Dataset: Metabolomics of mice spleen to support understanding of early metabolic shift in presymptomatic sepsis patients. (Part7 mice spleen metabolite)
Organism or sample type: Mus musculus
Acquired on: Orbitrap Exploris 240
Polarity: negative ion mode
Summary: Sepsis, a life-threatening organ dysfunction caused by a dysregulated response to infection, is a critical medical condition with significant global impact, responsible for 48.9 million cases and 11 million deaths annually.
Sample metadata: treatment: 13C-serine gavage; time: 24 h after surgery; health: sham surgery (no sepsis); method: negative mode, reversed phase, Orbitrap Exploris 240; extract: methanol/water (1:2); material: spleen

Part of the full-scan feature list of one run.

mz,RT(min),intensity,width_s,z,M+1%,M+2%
355.028,5.95,1.8e5,3,-,-,-
319.052,5.95,1.8e5,3,-,-,-
329.081,5.95,1.8e5,3,-,-,-
312.079,5.95,1.1e5,3,-,-,-
244.076,5.95,1.1e5,3,-,-,-
357.025,5.95,8.6e4,3,-,-,-
328.073,5.95,8.6e4,3,-,-,-
297.143,5.95,7.7e4,3,-,-,-
372.083,5.95,7.1e4,3,-,-,-
331.081,5.95,6.6e4,3,-,-,-
390.095,5.95,5.7e4,3,-,-,-
223.902,5.95,5.3e4,5,-,-,-
482.790,5.95,5.3e4,13,-,-,-
370.084,5.95,5.3e4,3,-,-,-
465.787,5.95,4.9e4,6,-,-,-
180.900,5.96,2.6e5,17,-,-,-
400.170,5.96,1.9e5,3,1,22,-
538.165,5.96,1.5e5,3,-,-,-
322.154,5.96,1.2e5,3,-,-,-
516.341,5.96,9.7e4,3,-,-,-
343.148,5.96,7.5e4,3,-,-,-
727.343,5.96,6.8e4,4,1,46,-
332.183,5.96,6.8e4,3,-,-,-
332.146,5.97,2.8e5,3,-,-,-
380.194,5.97,1.4e5,3,-,-,-
323.125,5.97,1.3e5,2,-,-,-
542.205,5.97,1.2e5,3,-,-,-
328.188,5.97,8.2e4,3,-,-,-
314.136,5.97,6.9e4,3,-,-,-
359.183,5.97,6.4e4,3,-,-,-
287.125,5.97,6.4e4,3,-,-,-
405.144,5.97,6.4e4,3,-,-,-
241.119,5.98,4.4e5,3,-,-,-
358.047,5.98,3.1e5,3,-,-,-
313.049,5.98,2.1e5,3,-,-,-
281.112,5.98,1.8e5,3,-,-,-
481.242,5.98,1.7e5,3,-,-,-
348.018,5.98,1.6e5,3,-,-,-
349.026,5.98,1.3e5,3,-,-,-
359.054,5.98,8.8e4,3,-,-,-
383.995,5.98,7.3e4,3,-,-,-
334.189,5.98,7.3e4,3,-,-,-
128.035,5.98,7.0e4,3,-,-,-
663.264,5.98,6.7e4,3,-,-,-
354.052,5.98,6.7e4,3,-,-,-
350.015,5.98,5.2e4,3,-,-,-
458.980,5.98,5.1e4,3,-,-,-
427.042,5.98,4.9e4,3,-,-,-
385.992,5.98,4.8e4,3,-,-,-
444.196,5.99,1.3e5,4,-,-,-
408.178,5.99,8.2e4,3,-,-,-
350.172,5.99,7.4e4,3,-,-,-
582.290,5.99,5.8e4,3,-,-,-
267.081,6.00,1.9e5,3,-,-,-
721.307,6.00,1.5e5,3,-,-,-
643.379,6.00,1.2e5,3,1,29,-
344.031,6.01,2.8e5,3,-,-,-
345.039,6.01,2.3e5,3,-,-,-
267.096,6.01,2.1e5,3,-,-,-
210.077,6.01,1.6e5,3,-,-,-
334.002,6.01,1.4e5,3,-,-,-
335.011,6.01,1.3e5,3,-,-,-
299.034,6.01,1.0e5,3,-,-,-
545.154,6.01,9.5e4,3,-,-,-
343.995,6.01,9.4e4,69,-,-,-
183.114,6.01,8.6e4,3,-,-,-
413.027,6.01,6.7e4,3,-,-,-
300.193,6.02,3.8e5,3,1,16,-
343.198,6.02,2.2e5,3,-,-,-
875.427,6.02,2.0e5,3,1,52,-
414.186,6.02,1.8e5,3,-,-,-
399.111,6.02,1.1e5,3,-,-,-
291.102,6.02,9.4e4,3,-,-,-
457.192,6.02,9.1e4,3,-,-,-
336.170,6.02,8.4e4,3,-,-,-
477.127,6.02,6.9e4,3,-,-,-
651.782,6.02,6.7e4,3,-,-,-
363.188,6.02,4.8e4,3,-,-,-
308.125,6.04,3.7e5,3,1,18,7
464.265,6.04,2.9e5,3,1,21,38
542.281,6.04,2.0e5,3,1,24,-
491.284,6.04,1.8e5,3,1,21,-
428.288,6.04,1.4e5,3,-,-,-
308.138,6.04,7.6e4,7,-,-,-
422.118,6.04,6.2e4,3,-,-,-
321.985,6.05,4.3e5,3,-,-,-
648.354,6.05,2.2e5,3,2,56,-
520.112,6.05,1.9e5,3,1,32,-
474.294,6.05,1.7e5,3,-,-,-
323.982,6.05,1.6e5,3,-,-,-
357.961,6.05,1.6e5,3,-,-,-
322.993,6.05,1.5e5,3,-,-,-
359.958,6.05,1.1e5,3,-,-,-
240.135,6.05,9.3e4,3,-,-,-
461.244,6.05,7.2e4,3,-,-,-
328.019,6.05,7.2e4,3,-,-,-
301.084,6.05,4.9e4,3,-,-,-
199.109,6.06,4.5e5,3,1,9,-
351.028,6.06,2.6e5,3,-,-,-
538.119,6.06,2.2e5,3,-,-,-
